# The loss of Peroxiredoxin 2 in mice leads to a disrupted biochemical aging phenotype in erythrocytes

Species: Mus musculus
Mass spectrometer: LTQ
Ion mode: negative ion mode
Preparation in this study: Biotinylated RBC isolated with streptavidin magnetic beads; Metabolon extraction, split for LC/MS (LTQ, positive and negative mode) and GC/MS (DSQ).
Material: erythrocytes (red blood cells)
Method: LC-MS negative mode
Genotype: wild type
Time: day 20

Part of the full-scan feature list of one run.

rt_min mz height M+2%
5.62 141.2 8.7e3 -
5.62 650.6 8.3e3 -
5.62 178.1 8.2e3 -
5.62 611.1 6.0e3 -
5.62 482.2 5.5e3 -
5.63 414.6 1.2e4 -
5.63 868.7 1.2e4 -
5.63 125.2 1.1e4 -
5.63 484.1 1.1e4 -
5.63 665.3 1.1e4 -
5.63 232.2 1.0e4 -
5.63 436.4 9.1e3 -
5.63 589.5 8.5e3 -
5.63 911.8 6.9e3 -
5.63 592.1 5.8e3 -
5.63 100.2 4.4e3 -
5.63 430.3 3.5e3 -
5.63 457.0 3.1e3 -
5.64 386.7 1.2e4 -
5.64 376.4 1.0e4 -
5.64 138.2 1.0e4 -
5.64 820.7 1.0e4 -
5.64 195.1 9.6e3 -
5.64 371.3 9.3e3 -
5.64 193.3 7.3e3 -
5.64 142.2 5.8e3 -
5.64 778.3 5.4e3 -
5.64 294.2 5.1e3 -
5.64 794.8 5.1e3 -
5.64 154.2 4.5e3 -
5.64 187.2 1.2e4 -
5.64 816.1 8.2e3 -
5.64 658.3 7.7e3 -
5.64 724.8 7.2e3 -
5.64 503.3 6.6e3 -
5.64 111.1 5.8e3 -
5.64 360.8 5.1e3 -
5.64 828.5 2.4e3 -
5.65 805.8 1.2e4 -
5.65 215.3 1.0e4 -
5.65 151.3 9.2e3 -
5.65 358.3 8.3e3 -
5.65 807.4 6.9e3 -
5.66 259.1 1.1e4 -
5.66 728.7 8.8e3 -
5.66 391.0 8.1e3 -
5.66 687.0 7.8e3 -
5.66 625.2 7.5e3 -
5.66 382.4 7.4e3 -
5.66 341.3 7.1e3 -
5.66 139.1 6.3e3 -
5.66 679.7 5.9e3 -
5.66 511.9 4.9e3 -
5.66 706.9 4.4e3 -
5.66 723.3 4.2e3 -
5.66 224.3 2.9e3 -
5.66 222.3 1.1e4 -
5.66 629.2 1.1e4 -
5.66 420.2 1.0e4 -
5.66 367.1 9.8e3 -
5.66 822.4 9.5e3 -
5.66 846.3 8.9e3 -
5.66 612.5 7.9e3 -
5.66 201.2 7.6e3 -
5.66 114.2 7.0e3 -
5.66 826.3 5.8e3 -
5.66 597.2 5.1e3 -
5.66 262.4 2.8e3 -
5.67 381.4 1.2e4 -
5.67 802.9 1.0e4 -
5.67 667.6 9.0e3 -
5.67 806.6 8.7e3 -
5.67 644.6 8.2e3 -
5.67 637.0 7.3e3 -
5.67 593.8 6.7e3 -
5.67 615.2 6.3e3 -
5.67 555.1 5.1e3 -
5.67 170.2 4.0e3 -
5.68 886.4 1.3e4 -
5.68 803.7 1.2e4 -
5.68 407.5 1.1e4 -
5.68 372.3 8.9e3 -
5.68 177.2 6.6e3 -
5.68 270.2 5.8e3 -
5.68 867.9 4.8e3 -
5.68 196.2 4.1e3 -
5.68 865.7 2.7e3 -
5.68 704.6 2.6e3 -
5.68 666.6 1.3e4 -
5.68 373.6 8.9e3 -
5.68 350.4 7.8e3 -
5.68 635.6 7.7e3 -
5.68 410.5 7.7e3 -
5.68 526.3 7.1e3 -
5.68 270.4 7.1e3 -
5.68 617.8 6.8e3 -
5.68 312.5 6.3e3 -
5.68 383.5 4.9e3 -
5.68 642.4 3.9e3 -
5.68 389.2 3.4e3 -
5.69 773.6 1.3e4 -
5.69 778.8 9.9e3 -
5.69 663.7 9.1e3 -
5.69 258.8 8.5e3 -
5.69 580.2 5.8e3 -
5.69 440.7 5.7e3 -
5.69 400.4 4.9e3 -
5.69 592.8 4.1e3 -
5.69 708.2 3.8e3 -
5.69 191.2 3.5e3 -
5.69 878.8 3.3e3 -
5.69 584.5 2.9e3 -
5.70 309.4 1.3e4 -
5.70 515.9 9.5e3 -
5.70 310.7 8.8e3 -
5.70 805.4 8.7e3 -
5.70 239.2 7.2e3 -
5.70 681.8 5.7e3 -
5.70 709.2 5.4e3 -
5.70 535.6 4.7e3 -
5.70 548.3 4.4e3 -
5.70 387.3 4.2e3 -
5.70 655.7 3.4e3 -
5.70 524.6 2.9e3 -
5.70 528.8 1.2e4 -
5.70 678.5 9.9e3 -
5.70 679.3 7.8e3 -
5.70 217.2 4.8e3 -
5.70 437.3 4.7e3 -
5.70 776.7 4.4e3 -
5.70 545.5 3.8e3 -
5.70 265.3 3.4e3 -
5.70 906.7 3.4e3 -
5.70 472.5 2.5e3 -
5.70 335.4 2.5e3 -
5.71 373.2 9.5e3 -
5.71 803.2 9.3e3 -
5.71 538.5 9.0e3 -
5.71 415.1 6.9e3 -
5.71 338.5 6.8e3 -
5.71 595.7 6.7e3 -
5.71 234.2 5.3e3 -
5.71 555.6 5.2e3 -
5.71 733.5 4.8e3 -
5.71 611.0 4.6e3 -
5.71 223.2 4.3e3 -
5.71 370.4 4.2e3 -
5.72 424.4 9.1e3 -
5.72 863.4 6.7e3 -
5.72 569.9 6.1e3 -
5.72 386.7 5.4e3 -
5.72 611.7 4.6e3 -
5.72 688.3 4.0e3 -
5.72 722.2 3.5e3 -
5.72 342.3 3.4e3 -
5.73 680.2 1.2e4 -
5.73 392.3 1.2e4 -
5.73 628.4 9.4e3 -
5.73 692.8 6.0e3 -
5.73 819.2 5.5e3 -
5.73 695.8 4.2e3 -
5.73 780.5 3.7e3 -
5.73 273.2 2.1e3 -
5.73 885.3 1.1e4 -
5.73 537.5 1.1e4 -
5.73 354.6 7.9e3 -
5.73 357.3 6.4e3 -
5.73 824.4 4.3e3 -
5.73 360.4 3.9e3 -
5.73 192.1 3.5e3 -
5.73 901.8 2.8e3 -
5.74 886.0 1.2e4 -
5.74 471.3 1.1e4 -
5.74 806.2 9.9e3 -
5.74 422.4 9.2e3 -
5.74 369.4 9.1e3 -
5.74 460.3 6.8e3 -
5.74 676.5 6.7e3 -
5.74 581.1 4.8e3 -
5.74 665.7 4.6e3 -
5.74 828.3 4.4e3 -
5.74 193.1 3.6e3 -
5.74 266.4 3.1e3 -
5.74 304.3 2.7e3 -
5.74 701.9 2.6e3 -
5.74 860.4 1.1e4 -
5.74 420.5 1.1e4 -
5.74 618.2 1.0e4 -
5.74 393.5 9.6e3 -
5.74 249.3 8.9e3 -
5.74 795.0 8.2e3 -
5.74 720.4 5.2e3 -
5.74 821.3 4.2e3 -
5.75 861.5 1.3e4 -
5.75 848.2 1.1e4 -
5.75 610.4 8.8e3 -
5.75 340.4 8.0e3 -
5.75 690.8 7.6e3 -
5.75 804.2 7.4e3 -
5.75 162.2 7.1e3 -
5.75 237.3 6.2e3 -
5.75 474.5 5.2e3 -
5.75 688.6 4.8e3 -
5.75 880.0 4.2e3 -
5.75 376.3 3.9e3 -
5.75 321.6 3.5e3 -
5.75 608.9 3.4e3 -
5.75 204.2 3.4e3 -
5.75 482.3 2.9e3 -
5.75 583.8 2.7e3 -
5.76 529.3 1.2e4 -
5.76 807.4 7.4e3 -
5.76 694.2 7.3e3 -
5.76 794.4 6.2e3 -
5.76 436.4 5.5e3 -
5.76 890.3 5.2e3 -
5.76 751.5 4.8e3 -
5.76 440.5 4.7e3 -
5.76 437.5 4.5e3 -
5.76 264.4 4.1e3 -
5.76 377.5 3.9e3 -
5.76 674.6 3.0e3 -
5.76 812.0 3.0e3 -
5.76 390.3 2.9e3 -
5.76 926.2 2.5e3 -
5.76 886.3 1.0e4 -
5.76 871.3 9.1e3 -
5.76 661.8 8.1e3 -
5.76 372.7 7.0e3 -
5.76 562.6 5.6e3 -
5.76 732.7 5.1e3 -
5.76 210.2 4.8e3 -
5.76 714.5 4.7e3 -
5.76 869.9 4.6e3 -
5.76 673.5 4.1e3 -
5.76 412.6 4.1e3 -
5.76 669.4 3.4e3 -
5.76 140.5 3.3e3 -
5.76 632.7 3.0e3 -
5.76 126.2 2.9e3 -
5.77 859.2 1.3e4 -
5.77 464.2 1.1e4 -
5.77 762.8 1.0e4 -
5.77 742.5 9.8e3 -
5.77 375.3 8.7e3 -
5.77 775.9 7.9e3 -
5.77 275.0 4.5e3 -
5.77 902.6 4.4e3 -
5.77 427.4 4.4e3 -
5.77 240.3 3.9e3 -
5.77 598.9 3.9e3 -
5.77 454.5 3.2e3 -
5.77 865.4 2.3e3 -
5.77 615.5 2.2e3 -
5.78 329.4 1.3e4 -
5.78 298.5 1.2e4 -
5.78 691.7 6.5e3 -
5.78 358.4 5.5e3 -
5.78 484.0 5.0e3 -
5.78 202.2 4.0e3 -
5.78 235.3 3.9e3 -
5.79 739.5 1.2e4 -
5.79 398.7 1.2e4 -
5.79 884.9 1.0e4 -
5.79 660.5 8.6e3 -
5.79 511.8 6.3e3 -
5.79 807.9 6.1e3 -
5.79 706.6 4.8e3 -
5.79 655.5 4.3e3 -
5.79 386.4 4.1e3 -
5.79 302.4 3.9e3 -
5.79 307.3 2.9e3 -
5.79 530.4 2.1e3 -
5.79 775.3 1.2e4 -
5.79 659.6 8.5e3 -
5.79 510.7 6.9e3 -
5.79 300.3 6.7e3 -
5.79 636.8 6.3e3 -
5.79 639.0 5.3e3 -
5.79 413.4 4.6e3 -
5.79 687.6 3.9e3 -
5.79 483.4 3.9e3 -
5.79 652.6 3.9e3 -
5.79 385.3 3.5e3 -
5.80 793.5 8.9e3 -
5.80 681.3 8.7e3 -
5.80 778.4 7.3e3 -
5.80 400.7 6.5e3 -
5.80 594.7 6.5e3 -
5.80 582.0 4.1e3 -
5.80 909.4 3.3e3 -
5.80 323.3 3.2e3 -
5.80 795.5 3.1e3 -
5.80 702.3 3.1e3 -
5.81 556.1 9.0e3 -
5.81 618.6 6.5e3 -
5.81 453.5 4.7e3 -
5.81 203.1 4.0e3 -
5.81 263.2 3.5e3 -
5.81 236.3 1.3e4 -
5.81 233.2 1.1e4 -
5.81 696.7 9.7e3 -
5.81 571.3 8.9e3 -
5.81 821.7 7.8e3 -
5.81 212.2 7.6e3 -
5.81 257.3 7.4e3 -
5.81 178.3 6.6e3 -
5.81 383.4 6.1e3 -
5.81 393.9 5.8e3 -
5.81 679.6 5.7e3 -
5.81 400.0 5.6e3 -
5.81 439.4 5.1e3 -
5.81 743.6 5.1e3 -
5.81 796.3 4.4e3 -
5.81 540.9 4.4e3 -
5.81 462.9 3.8e3 -
5.81 304.4 3.5e3 -
5.81 575.5 3.5e3 -
5.81 749.2 3.4e3 -
5.81 651.6 3.1e3 -
5.82 561.6 8.0e3 -
5.82 689.6 7.5e3 -
5.82 391.8 7.0e3 -
5.82 497.2 6.9e3 -
5.82 695.9 5.1e3 -
5.82 456.4 5.0e3 -
5.82 501.4 3.4e3 -
5.82 683.5 3.4e3 -
5.82 816.5 2.7e3 -
5.82 216.2 2.3e3 -
5.83 888.2 9.5e3 -
5.83 451.4 9.4e3 -
5.83 393.1 8.8e3 -
5.83 819.6 8.1e3 -
5.83 849.2 4.3e3 -
5.83 614.3 4.0e3 -
5.83 360.6 3.9e3 -
5.83 733.5 3.3e3 -
5.83 491.5 3.2e3 -
5.83 534.6 3.1e3 -
5.83 799.9 2.8e3 -
5.83 192.2 2.8e3 -
5.83 218.2 2.6e3 -
5.84 594.2 1.2e4 -
5.84 580.1 8.4e3 -
5.84 421.4 6.4e3 -
5.84 294.3 5.3e3 -
5.84 709.3 5.1e3 -
5.84 208.1 4.8e3 -
5.84 597.7 4.7e3 -
5.84 474.7 4.6e3 -
5.84 414.3 4.1e3 -
5.84 366.6 2.7e3 -
5.84 555.5 2.5e3 -
5.84 787.5 1.2e4 -
5.84 621.7 9.1e3 -
5.84 595.2 8.9e3 -
5.84 327.4 7.8e3 -
5.84 748.8 4.9e3 -
5.84 296.4 4.7e3 -
5.84 380.4 4.5e3 -
5.84 868.2 4.3e3 -
5.84 826.5 3.9e3 -
5.84 469.3 3.1e3 -
5.84 477.3 3.1e3 -
5.84 471.3 2.9e3 -
5.85 746.5 8.9e3 -
5.85 691.5 8.2e3 -
5.85 877.7 7.0e3 -
5.85 850.3 6.6e3 -
5.85 148.2 6.1e3 -
5.85 396.5 5.6e3 -
5.85 579.7 4.7e3 -
5.85 606.6 4.5e3 -
5.85 100.2 4.3e3 -
5.86 879.8 9.5e3 -
5.86 359.4 9.1e3 -
5.86 695.6 7.5e3 -
5.86 692.5 6.4e3 -
5.86 535.6 6.3e3 -
5.86 116.3 6.2e3 -
5.86 635.7 5.4e3 -
5.86 280.3 5.2e3 -
5.86 682.9 4.9e3 -
5.86 573.5 3.0e3 -
5.86 475.4 1.1e4 -
5.86 693.9 1.0e4 -
5.86 680.2 9.1e3 -
5.86 681.0 8.1e3 -
5.86 126.2 3.7e3 -
5.86 247.2 3.7e3 -
5.86 642.6 3.1e3 -
5.87 719.6 1.2e4 -
5.87 411.6 1.0e4 -
5.87 460.5 8.1e3 -
5.87 355.6 6.1e3 -
5.87 326.8 5.9e3 -
5.87 639.9 4.5e3 -
5.87 890.2 4.4e3 -
5.87 335.4 4.2e3 -
